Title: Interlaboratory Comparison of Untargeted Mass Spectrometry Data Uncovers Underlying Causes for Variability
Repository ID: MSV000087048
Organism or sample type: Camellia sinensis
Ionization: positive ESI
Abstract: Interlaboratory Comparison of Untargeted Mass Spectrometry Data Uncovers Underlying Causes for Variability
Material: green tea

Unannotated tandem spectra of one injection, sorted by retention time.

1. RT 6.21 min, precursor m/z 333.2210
93.072 <1589>
95.080 <728>
98.983 <633>
114.089 <780>
121.062 <618>
121.099 <2026>
125.060 <869>
133.098 <1101>
136.930 <633>
137.056 <618>
139.025 <618>
140.113 <589>
151.164 <1472>
157.077 <869>
157.100 <869>
189.120 <780>
198.118 <795>
216.097 <618>
216.146 <1501>
221.157 <1104>
227.122 <580>
229.160 <1104>
240.271 <2060>
241.272 <795>
249.872 <1100>
250.880 <1413>
251.174 <589>
252.881 <9999>
254.877 <2164>
255.882 <780>
263.155 <1134>
273.146 <574>
289.905 <795>
291.188 <663>
306.228 <633>
315.190 <692>

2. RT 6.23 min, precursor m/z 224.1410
58.064 <329>
60.081 <242>
79.056 <723>
91.054 <281>
93.071 <3737>
94.073 <320>
100.114 <589>
101.950 <1475>
119.051 <345>
121.065 <3066>
122.069 <370>
138.975 <215>
142.976 <214>
165.055 <9999>
166.058 <994>
182.962 <220>

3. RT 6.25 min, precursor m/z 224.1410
58.065 <212>
60.081 <282>
79.055 <850>
93.070 <3187>
94.072 <228>
99.969 <221>
100.113 <310>
101.951 <1525>
119.048 <615>
121.065 <3354>
122.069 <238>
137.966 <341>
138.972 <218>
142.976 <320>
165.055 <9999>
166.058 <1268>

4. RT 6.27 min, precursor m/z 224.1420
58.065 <384>
60.079 <364>
79.054 <749>
80.059 <215>
93.070 <2721>
94.073 <260>
100.113 <575>
101.951 <1268>
119.052 <493>
121.065 <2414>
137.964 <277>
165.055 <9999>
166.060 <965>

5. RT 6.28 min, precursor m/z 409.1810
81.072 <3008>
119.052 <2946>
145.101 <7523>
154.070 <2823>
162.133 <3326>
163.109 <3436>
169.041 <3252>
214.943 <2884>
227.141 <2700>
235.033 <2761>
245.100 <9999>
257.041 <4421>
273.176 <3252>
287.178 <3927>
305.148 <3803>
312.137 <2700>
316.958 <2761>
317.176 <3744>
317.214 <3988>
327.143 <3375>
368.237 <4111>
370.156 <7365>
371.166 <2823>
376.195 <4665>
377.204 <2638>
378.740 <2700>
394.287 <3498>

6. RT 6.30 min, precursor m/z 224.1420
58.065 <442>
60.080 <260>
72.046 <334>
79.056 <683>
91.059 <371>
93.071 <2636>
94.073 <565>
100.114 <670>
101.951 <1273>
119.049 <509>
121.065 <2847>
122.069 <230>
137.964 <217>
142.977 <276>
165.056 <9999>
166.058 <1378>
182.963 <309>

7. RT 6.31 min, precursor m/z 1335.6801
131.051 <1448>
189.167 <1345>
191.181 <3388>
229.154 <1196>
231.224 <2018>
245.156 <2379>
263.164 <2946>
273.107 <1061>
295.096 <1241>
309.106 <1479>
387.315 <2614>
389.320 <1091>
405.318 <4873>
417.317 <2646>
423.330 <3755>
435.320 <9491>
437.340 <1764>
453.335 <5576>
454.341 <5043>
455.350 <1435>
467.144 <1554>
471.349 <4089>
535.375 <1412>
536.386 <1405>
553.361 <1330>
554.395 <1576>
583.381 <7924>
584.386 <3161>
601.384 <9999>
619.398 <4514>
639.182 <1749>
647.378 <1166>
751.375 <1450>
795.438 <2206>
1193.448 <1106>
1256.519 <2226>

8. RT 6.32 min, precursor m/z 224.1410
58.065 <347>
60.081 <302>
79.055 <604>
91.053 <223>
93.071 <2808>
94.076 <203>
99.969 <321>
100.112 <376>
101.951 <1303>
119.049 <362>
121.066 <2517>
137.963 <239>
138.968 <272>
165.055 <9999>
166.061 <921>
182.962 <286>

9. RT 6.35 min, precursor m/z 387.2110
85.029 <1262>
91.042 <427>
105.070 <9999>
106.073 <1748>
119.049 <1977>
121.100 <722>
123.118 <804>
133.086 <336>
136.927 <360>
147.972 <345>
149.024 <2331>
149.131 <353>
157.104 <427>
159.116 <788>
175.007 <457>
175.019 <1398>
175.147 <320>
176.139 <361>
182.108 <673>
189.157 <360>
199.022 <345>
207.097 <476>
207.158 <443>
217.028 <320>
237.158 <386>
250.892 <796>
271.084 <517>
275.071 <353>
331.133 <4694>
331.195 <936>
335.268 <394>
349.291 <336>
350.727 <361>
380.422 <443>
387.214 <1396>

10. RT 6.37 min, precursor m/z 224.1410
60.081 <495>
79.054 <899>
91.055 <613>
93.071 <3662>
94.076 <250>
99.971 <208>
100.112 <671>
101.950 <1536>
119.051 <534>
121.065 <3303>
122.070 <205>
137.965 <262>
138.973 <205>
142.977 <220>
165.055 <9999>
166.058 <1301>

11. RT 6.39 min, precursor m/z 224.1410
58.064 <271>
60.080 <277>
79.055 <700>
91.055 <329>
93.070 <3258>
99.970 <201>
100.112 <501>
101.950 <1214>
119.049 <446>
121.066 <2970>
122.069 <218>
137.965 <209>
138.974 <274>
142.978 <369>
165.055 <9999>
166.058 <710>

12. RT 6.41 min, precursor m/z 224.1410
58.065 <382>
60.081 <272>
79.055 <1013>
91.054 <230>
93.070 <2861>
94.075 <274>
99.971 <218>
100.112 <357>
101.951 <1432>
119.050 <621>
121.065 <2317>
122.068 <290>
137.965 <240>
142.976 <320>
165.055 <9999>
166.059 <863>
182.960 <251>

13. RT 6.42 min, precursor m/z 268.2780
57.063 <2583>
57.071 <2158>
65.062 <1908>
72.079 <2048>
93.069 <2327>
95.086 <3393>
107.087 <2128>
113.059 <9999>
119.046 <6194>
119.054 <9512>
120.050 <3863>
121.065 <3446>
121.097 <3213>
123.112 <1769>
144.922 <2514>
147.122 <2142>
148.091 <3538>
149.131 <2353>
170.040 <3073>
171.046 <2794>
173.141 <2699>
195.107 <2188>
199.056 <2560>
211.206 <3790>
216.189 <2282>
223.203 <3351>
228.230 <3351>
229.181 <2422>
230.150 <1908>
233.185 <1908>
242.243 <3863>
250.123 <2738>
251.170 <2095>
251.200 <1955>
255.222 <1908>

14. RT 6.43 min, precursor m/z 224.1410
58.066 <254>
79.054 <872>
91.053 <352>
93.070 <2397>
99.972 <287>
100.110 <514>
101.951 <1400>
119.048 <472>
121.066 <2815>
137.963 <359>
138.973 <241>
142.976 <275>
165.055 <9999>
166.058 <1089>
182.966 <248>

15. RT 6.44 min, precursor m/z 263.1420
119.049 <275>
140.924 <211>
161.096 <300>
189.090 <328>
205.087 <457>
206.094 <6991>
207.098 <681>
221.118 <9999>
222.118 <1300>
245.116 <878>

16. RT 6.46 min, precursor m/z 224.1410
58.065 <421>
60.082 <358>
77.040 <325>
79.055 <1052>
93.071 <3145>
94.075 <368>
99.971 <230>
100.114 <340>
101.951 <1189>
119.051 <438>
121.066 <2828>
122.071 <265>
137.962 <264>
142.976 <203>
165.055 <9999>
166.059 <1093>
182.968 <215>

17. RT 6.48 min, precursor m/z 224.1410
58.065 <247>
79.054 <994>
91.055 <270>
93.071 <3100>
100.112 <354>
101.951 <1617>
119.049 <661>
121.065 <3134>
122.069 <319>
137.962 <292>
138.972 <242>
165.055 <9999>
166.058 <1385>

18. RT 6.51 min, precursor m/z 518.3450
83.050 <339>
86.097 <408>
97.103 <316>
104.112 <337>
106.094 <296>
125.096 <323>
133.101 <425>
145.105 <322>
147.117 <660>
149.128 <259>
159.119 <338>
161.129 <326>
171.102 <2229>
175.148 <590>
184.073 <9999>
185.079 <764>
217.200 <259>
227.132 <1091>
231.213 <412>
241.196 <1699>
245.138 <3681>
246.139 <277>
259.204 <3769>
259.268 <257>
260.209 <474>
277.211 <441>
289.074 <368>
315.230 <414>
333.242 <2445>
334.242 <482>
335.257 <513>
351.254 <412>
481.174 <453>
485.330 <733>
500.311 <435>
503.338 <904>

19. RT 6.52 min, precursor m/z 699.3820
699.357 <9999>

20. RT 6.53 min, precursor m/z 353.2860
67.054 <276>
81.070 <965>
91.056 <255>
93.070 <426>
95.087 <1085>
107.085 <434>
109.103 <822>
119.087 <337>
121.103 <1096>
122.104 <221>
123.117 <780>
131.084 <683>
133.105 <491>
135.118 <1512>
137.133 <404>
145.102 <418>
147.118 <441>
149.132 <1361>
159.117 <901>
161.134 <655>
163.149 <862>
173.134 <1211>
174.137 <209>
177.166 <323>
187.148 <877>
233.227 <533>
243.210 <1754>
244.217 <381>
261.221 <9999>
262.224 <2253>
263.233 <250>
279.232 <283>
335.258 <478>

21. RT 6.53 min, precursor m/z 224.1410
58.066 <508>
60.081 <259>
79.055 <883>
91.057 <202>
93.070 <4039>
94.075 <274>
99.966 <224>
100.114 <402>
101.951 <1012>
119.049 <494>
121.065 <2984>
137.967 <254>
138.972 <362>
141.934 <274>
142.979 <379>
143.117 <222>
165.055 <9999>
166.059 <1062>
167.060 <227>

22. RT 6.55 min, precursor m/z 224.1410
79.055 <903>
93.071 <2771>
94.075 <264>
99.970 <260>
100.112 <412>
101.951 <1209>
119.051 <390>
121.065 <2479>
122.065 <274>
138.972 <307>
165.056 <9999>
166.058 <975>

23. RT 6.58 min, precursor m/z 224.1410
58.064 <369>
60.080 <270>
79.056 <694>
93.070 <3269>
94.073 <315>
100.112 <493>
101.951 <1751>
103.055 <210>
119.049 <357>
121.066 <3884>
122.069 <204>
137.967 <233>
138.970 <345>
142.977 <209>
143.120 <234>
165.056 <9999>
166.058 <1546>

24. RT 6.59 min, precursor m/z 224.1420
58.064 <247>
60.081 <224>
79.055 <960>
93.070 <2940>
94.074 <228>
99.969 <237>
101.950 <1093>
119.051 <277>
121.065 <2823>
122.068 <457>
165.055 <9999>
166.060 <778>

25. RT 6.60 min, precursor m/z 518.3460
86.098 <338>
104.108 <6102>
105.112 <472>
184.074 <9999>
185.075 <696>
258.112 <302>
500.314 <2690>
501.315 <845>

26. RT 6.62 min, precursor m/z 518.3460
86.096 <230>
104.108 <6371>
105.112 <319>
184.074 <9999>
185.078 <649>
258.109 <304>
335.257 <230>
500.313 <2407>
501.318 <553>

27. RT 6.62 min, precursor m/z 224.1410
58.066 <243>
60.081 <523>
79.054 <548>
91.055 <229>
93.070 <3866>
94.073 <244>
100.113 <613>
101.951 <1711>
102.927 <221>
119.049 <856>
121.066 <2699>
137.966 <294>
142.975 <376>
165.056 <9999>
166.059 <1248>
182.961 <221>

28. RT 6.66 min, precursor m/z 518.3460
71.086 <389>
104.108 <4804>
105.110 <346>
106.050 <213>
128.167 <256>
142.967 <332>
171.103 <494>
176.988 <242>
184.074 <9999>
185.076 <786>
185.088 <258>
186.073 <242>
191.181 <209>
201.121 <314>
233.167 <213>
258.113 <314>
259.202 <221>
293.126 <332>
327.254 <227>
335.263 <763>
336.273 <389>
338.810 <223>
356.148 <299>
365.158 <225>
367.250 <227>
376.672 <227>
377.235 <213>
389.300 <259>
397.166 <239>
425.204 <296>
429.214 <645>
499.356 <631>
500.310 <2334>
500.342 <568>
501.304 <230>
501.324 <224>

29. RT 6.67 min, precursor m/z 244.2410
57.068 <1249>
62.059 <9999>
63.056 <1028>
67.051 <1111>
71.089 <1722>
81.076 <928>
85.100 <1825>
93.069 <928>
96.089 <1401>
105.068 <984>
109.097 <777>
109.106 <1966>
116.949 <1533>
124.087 <7592>
125.093 <1874>
136.936 <720>
138.103 <720>
142.949 <1174>
145.097 <852>
159.083 <701>
160.900 <928>
161.978 <2253>
162.941 <1098>
165.918 <1439>
171.101 <1363>
174.133 <1230>
183.176 <3881>
185.136 <1830>
200.112 <852>
201.044 <776>
201.952 <738>
206.191 <2120>
207.034 <738>
226.218 <2727>
227.200 <9428>
228.205 <2668>

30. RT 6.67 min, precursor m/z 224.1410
58.066 <334>
60.079 <225>
79.054 <754>
91.057 <332>
93.071 <3582>
99.971 <213>
100.114 <694>
101.950 <1861>
119.049 <441>
121.065 <3657>
165.056 <9999>
166.058 <1074>
182.962 <219>

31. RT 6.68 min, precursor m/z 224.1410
58.066 <214>
60.078 <286>
79.055 <787>
91.057 <379>
93.070 <3810>
94.075 <207>
100.112 <683>
101.951 <1229>
119.049 <586>
121.066 <3348>
137.966 <276>
138.974 <280>
165.055 <9999>
166.058 <1379>

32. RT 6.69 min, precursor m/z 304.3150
91.055 <4909>
139.040 <2321>
165.026 <478>
212.238 <9999>
213.240 <2010>
223.061 <586>

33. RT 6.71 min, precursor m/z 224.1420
58.064 <495>
60.079 <279>
77.036 <248>
79.056 <795>
91.055 <336>
93.070 <3691>
94.075 <216>
99.970 <299>
100.113 <206>
101.950 <884>
119.050 <417>
121.066 <3188>
122.068 <316>
142.971 <211>
165.055 <9999>
166.057 <1222>

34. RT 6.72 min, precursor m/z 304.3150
91.055 <5197>
92.057 <703>
139.043 <2071>
151.039 <808>
181.050 <661>
212.236 <9999>
213.237 <1590>

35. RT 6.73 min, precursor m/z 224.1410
58.066 <423>
60.081 <224>
79.054 <1246>
91.054 <375>
93.071 <3231>
94.073 <463>
99.967 <246>
100.110 <629>
101.951 <1643>
119.050 <551>
121.065 <2808>
122.070 <343>
141.938 <218>
165.055 <9999>
166.059 <959>
182.963 <513>

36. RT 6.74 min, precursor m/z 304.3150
91.055 <7007>
92.053 <538>
139.037 <1508>
184.881 <476>
212.238 <9999>
213.238 <2001>

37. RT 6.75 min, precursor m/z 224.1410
60.081 <243>
79.055 <1227>
93.070 <3359>
94.073 <277>
100.111 <364>
101.951 <1010>
119.051 <469>
121.065 <3478>
122.067 <332>
138.971 <300>
142.978 <226>
165.055 <9999>
166.056 <855>

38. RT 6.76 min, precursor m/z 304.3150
91.055 <8332>
92.056 <523>
105.070 <545>
121.101 <555>
129.069 <728>
139.038 <2062>
151.042 <524>
163.042 <611>
212.239 <9999>
213.236 <3733>
225.088 <864>
241.048 <574>
273.192 <555>
287.255 <555>

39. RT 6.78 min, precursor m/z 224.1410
58.065 <326>
60.081 <251>
79.056 <583>
91.057 <228>
93.070 <3172>
94.074 <363>
100.112 <351>
101.949 <1306>
119.050 <450>
121.065 <2852>
137.966 <207>
142.976 <394>
165.055 <9999>
166.058 <747>

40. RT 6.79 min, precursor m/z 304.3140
58.063 <449>
91.056 <3613>
109.067 <514>
136.938 <393>
137.093 <381>
139.038 <2171>
139.049 <514>
145.110 <495>
147.073 <393>
151.036 <375>
163.047 <412>
164.931 <376>
168.077 <363>
181.961 <381>
185.117 <381>
203.098 <423>
212.240 <9999>
213.242 <1094>
266.123 <377>
273.185 <637>
287.193 <603>
288.123 <363>
